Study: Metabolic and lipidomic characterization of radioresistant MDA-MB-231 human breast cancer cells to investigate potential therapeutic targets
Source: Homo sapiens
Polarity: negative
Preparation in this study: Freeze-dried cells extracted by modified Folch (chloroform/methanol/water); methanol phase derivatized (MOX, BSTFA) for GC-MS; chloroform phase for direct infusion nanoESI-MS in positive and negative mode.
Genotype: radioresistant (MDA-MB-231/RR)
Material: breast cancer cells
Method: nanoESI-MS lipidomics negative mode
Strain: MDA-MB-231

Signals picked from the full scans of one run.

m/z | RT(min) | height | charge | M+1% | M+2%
624.3 | 0.61 | 2.9e3 | - | - | -
1070.7 | 0.61 | 2.9e3 | - | - | -
810.4 | 0.61 | 4.2e3 | 1 | 68 | -
750.7 | 0.61 | 4.2e3 | - | - | -
640.0 | 0.61 | 3.9e3 | - | - | -
617.2 | 0.61 | 3.7e3 | - | - | -
804.5 | 0.61 | 3.4e3 | - | - | -
745.7 | 0.61 | 3.3e3 | - | - | -
1088.8 | 0.61 | 3.3e3 | - | - | -
837.6 | 0.61 | 3.1e3 | - | - | -
742.5 | 0.61 | 3.0e3 | - | - | -
778.6 | 0.61 | 2.8e3 | - | - | -
640.4 | 0.61 | 2.6e3 | - | - | -
607.4 | 0.61 | 6.4e3 | - | - | -
590.1 | 0.61 | 4.6e3 | - | - | -
834.6 | 0.61 | 4.2e3 | - | - | -
581.1 | 0.61 | 3.8e3 | - | - | -
833.2 | 0.61 | 3.4e3 | - | - | -
587.8 | 0.61 | 5.8e3 | - | - | -
819.4 | 0.61 | 4.1e3 | - | - | -
777.5 | 0.61 | 3.0e3 | - | - | -
1090.2 | 0.61 | 2.7e3 | - | - | -
532.9 | 0.61 | 2.6e3 | - | - | -
595.1 | 0.62 | 6.0e3 | - | - | -
773.7 | 0.62 | 4.1e3 | - | - | -
1041.6 | 0.62 | 3.9e3 | - | - | -
773.6 | 0.62 | 3.7e3 | - | - | -
889.7 | 0.62 | 3.2e3 | 1 | 53 | -
599.2 | 0.62 | 3.2e3 | - | - | -
805.1 | 0.62 | 2.9e3 | - | - | -
1063.0 | 0.62 | 2.8e3 | - | - | -
572.9 | 0.62 | 2.7e3 | 1 | 56 | -
751.6 | 0.62 | 2.7e3 | - | - | -
539.3 | 0.62 | 6.4e3 | - | - | -
582.1 | 0.62 | 5.8e3 | - | - | -
596.6 | 0.62 | 4.8e3 | - | - | -
836.5 | 0.62 | 4.7e3 | - | - | -
632.1 | 0.62 | 4.7e3 | - | - | -
606.1 | 0.62 | 4.0e3 | - | - | -
1067.7 | 0.62 | 3.3e3 | - | - | -
810.8 | 0.62 | 2.8e3 | 1 | 82 | -
633.5 | 0.62 | 2.7e3 | - | - | -
718.6 | 0.62 | 6.9e3 | - | - | -
560.0 | 0.62 | 6.0e3 | - | - | -
567.4 | 0.62 | 4.7e3 | - | - | -
720.6 | 0.62 | 3.7e3 | - | - | -
864.6 | 0.62 | 3.7e3 | - | - | -
549.2 | 0.62 | 3.5e3 | - | - | -
861.7 | 0.62 | 3.3e3 | - | - | -
883.6 | 0.62 | 3.3e3 | - | - | -
820.3 | 0.62 | 2.6e3 | - | - | -
566.6 | 0.62 | 6.9e3 | - | - | -
818.6 | 0.62 | 5.2e3 | - | - | -
887.1 | 0.62 | 4.2e3 | - | - | -
783.4 | 0.62 | 4.1e3 | - | - | -
597.3 | 0.62 | 3.9e3 | - | - | -
759.0 | 0.62 | 3.8e3 | - | - | -
1039.1 | 0.62 | 3.4e3 | - | - | -
1085.9 | 0.62 | 3.0e3 | - | - | -
816.3 | 0.62 | 2.9e3 | 1 | 82 | -
748.6 | 0.63 | 7.2e3 | - | - | -
761.4 | 0.63 | 6.3e3 | - | - | -
560.5 | 0.63 | 4.7e3 | - | - | -
592.4 | 0.63 | 4.7e3 | - | - | -
588.4 | 0.63 | 3.9e3 | - | - | -
642.0 | 0.63 | 3.6e3 | - | - | -
577.1 | 0.63 | 3.1e3 | - | - | -
821.6 | 0.63 | 2.9e3 | - | - | -
1041.9 | 0.63 | 2.9e3 | - | - | -
1087.4 | 0.63 | 2.8e3 | - | - | -
1092.5 | 0.63 | 2.6e3 | - | - | -
758.3 | 0.63 | 4.9e3 | - | - | -
630.9 | 0.63 | 4.7e3 | - | - | -
595.9 | 0.63 | 4.4e3 | - | - | -
774.5 | 0.63 | 3.9e3 | - | - | -
820.5 | 0.63 | 2.8e3 | - | - | -
551.7 | 0.63 | 2.8e3 | - | - | -
552.1 | 0.63 | 4.0e3 | - | - | -
775.5 | 0.63 | 3.8e3 | - | - | -
637.2 | 0.63 | 3.1e3 | - | - | -
863.7 | 0.63 | 5.5e3 | - | - | -
618.1 | 0.63 | 4.6e3 | - | - | -
579.0 | 0.63 | 4.3e3 | - | - | -
557.3 | 0.63 | 4.0e3 | - | - | -
883.6 | 0.63 | 3.6e3 | - | - | -
816.3 | 0.63 | 2.8e3 | - | - | -
599.3 | 0.63 | 2.8e3 | - | - | -
1034.4 | 0.63 | 2.7e3 | 1 | 74 | -
808.7 | 0.63 | 7.2e3 | - | - | -
790.4 | 0.63 | 5.4e3 | 1 | 57 | -
1067.3 | 0.63 | 3.8e3 | - | - | -
693.6 | 0.63 | 3.2e3 | 1 | 61 | -
624.0 | 0.63 | 2.8e3 | 1 | 64 | -
1061.1 | 0.63 | 2.7e3 | - | - | -
774.8 | 0.63 | 2.7e3 | - | - | -
810.2 | 0.64 | 5.1e3 | 1 | 38 | -
600.1 | 0.64 | 4.4e3 | - | - | -
594.9 | 0.64 | 4.3e3 | - | - | -
762.4 | 0.64 | 4.3e3 | 1 | 54 | -
550.4 | 0.64 | 4.1e3 | - | - | -
551.2 | 0.64 | 3.9e3 | - | - | -
597.9 | 0.64 | 3.7e3 | - | - | -
831.6 | 0.64 | 3.7e3 | - | - | -
816.5 | 0.64 | 3.3e3 | - | - | -
844.4 | 0.64 | 2.7e3 | - | - | -
582.4 | 0.64 | 7.1e3 | - | - | -
534.2 | 0.64 | 5.2e3 | - | - | -
819.6 | 0.64 | 4.4e3 | - | - | -
766.8 | 0.64 | 3.4e3 | - | - | -
630.2 | 0.64 | 3.4e3 | - | - | -
1012.6 | 0.64 | 3.3e3 | - | - | -
620.3 | 0.64 | 2.7e3 | - | - | -
750.7 | 0.64 | 5.5e3 | - | - | -
721.6 | 0.64 | 3.7e3 | - | - | -
1065.0 | 0.64 | 3.3e3 | - | - | -
658.5 | 0.64 | 2.8e3 | - | - | -
718.6 | 0.64 | 6.3e3 | - | - | -
758.1 | 0.64 | 5.5e3 | - | - | -
576.0 | 0.64 | 4.3e3 | - | - | -
1064.2 | 0.64 | 3.0e3 | - | - | -
804.8 | 0.64 | 2.9e3 | - | - | -
748.6 | 0.64 | 6.9e3 | 1 | 60 | -
580.3 | 0.64 | 5.9e3 | - | - | -
614.0 | 0.64 | 5.3e3 | - | - | -
758.1 | 0.64 | 5.0e3 | - | - | -
1041.6 | 0.64 | 3.7e3 | - | - | -
617.0 | 0.64 | 3.6e3 | - | - | -
597.2 | 0.64 | 3.5e3 | - | - | -
812.3 | 0.64 | 3.2e3 | - | - | -
790.4 | 0.65 | 6.4e3 | - | - | -
559.4 | 0.65 | 6.2e3 | - | - | -
1058.3 | 0.65 | 3.0e3 | - | - | -
1085.7 | 0.65 | 3.0e3 | - | - | -
776.8 | 0.65 | 2.8e3 | - | - | -
1044.0 | 0.65 | 2.7e3 | - | - | -
807.2 | 0.65 | 6.7e3 | - | - | -
595.7 | 0.65 | 3.8e3 | - | - | -
1088.5 | 0.65 | 3.3e3 | - | - | -
633.7 | 0.65 | 2.9e3 | - | - | -
742.7 | 0.65 | 2.8e3 | - | - | -
609.4 | 0.65 | 6.8e3 | - | - | -
538.2 | 0.65 | 6.1e3 | - | - | -
539.7 | 0.65 | 3.6e3 | - | - | -
589.4 | 0.65 | 3.2e3 | - | - | -
745.5 | 0.65 | 3.0e3 | - | - | -
592.8 | 0.65 | 2.7e3 | - | - | -
1039.5 | 0.65 | 2.6e3 | - | - | -
887.6 | 0.65 | 6.1e3 | - | - | -
595.7 | 0.65 | 4.4e3 | - | - | -
598.2 | 0.65 | 4.1e3 | - | - | -
766.6 | 0.65 | 3.7e3 | - | - | -
886.6 | 0.66 | 6.5e3 | - | - | -
593.3 | 0.66 | 4.5e3 | - | - | -
1064.5 | 0.66 | 3.7e3 | - | - | -
721.7 | 0.66 | 3.5e3 | - | - | -
626.2 | 0.66 | 3.4e3 | - | - | -
604.6 | 0.66 | 3.0e3 | - | - | -
1060.2 | 0.66 | 2.8e3 | - | - | -
632.6 | 0.66 | 2.7e3 | - | - | -
760.8 | 0.66 | 6.8e3 | - | - | -
607.8 | 0.66 | 6.0e3 | - | - | -
557.3 | 0.66 | 5.5e3 | - | - | -
606.4 | 0.66 | 4.9e3 | - | - | -
576.4 | 0.66 | 3.7e3 | - | - | -
1090.5 | 0.66 | 3.6e3 | - | - | -
554.3 | 0.66 | 2.8e3 | - | - | -
533.4 | 0.66 | 2.7e3 | - | - | -
539.1 | 0.66 | 7.2e3 | 1 | 44 | -
818.4 | 0.66 | 6.1e3 | - | - | -
596.6 | 0.66 | 4.2e3 | - | - | -
1062.6 | 0.66 | 4.0e3 | - | - | -
744.7 | 0.66 | 3.1e3 | - | - | -
624.1 | 0.66 | 2.9e3 | - | - | -
742.6 | 0.66 | 2.9e3 | - | - | -
592.1 | 0.66 | 6.0e3 | - | - | -
833.4 | 0.66 | 3.7e3 | - | - | -
510.1 | 0.66 | 3.2e3 | - | - | -
1060.7 | 0.66 | 3.2e3 | - | - | -
550.2 | 0.66 | 4.7e3 | - | - | -
1065.8 | 0.66 | 3.8e3 | - | - | -
722.5 | 0.66 | 3.6e3 | - | - | -
617.5 | 0.66 | 2.9e3 | - | - | -
577.5 | 0.66 | 2.9e3 | - | - | -
763.4 | 0.67 | 3.0e3 | - | - | -
1088.5 | 0.67 | 2.7e3 | - | - | -
1056.1 | 0.67 | 2.7e3 | - | - | -
791.4 | 0.67 | 2.7e3 | - | - | -
593.8 | 0.67 | 7.0e3 | - | - | -
758.7 | 0.67 | 4.0e3 | - | - | -
559.7 | 0.67 | 3.8e3 | - | - | -
591.9 | 0.67 | 3.6e3 | - | - | -
549.0 | 0.67 | 3.3e3 | - | - | -
1014.6 | 0.67 | 3.1e3 | - | - | -
638.9 | 0.67 | 2.7e3 | - | - | -
605.9 | 0.67 | 2.7e3 | - | - | -
863.7 | 0.67 | 5.1e3 | 1 | 69 | -
819.6 | 0.67 | 4.7e3 | - | - | -
551.0 | 0.67 | 3.7e3 | - | - | -
1054.6 | 0.67 | 3.0e3 | - | - | -
637.0 | 0.67 | 2.6e3 | - | - | -
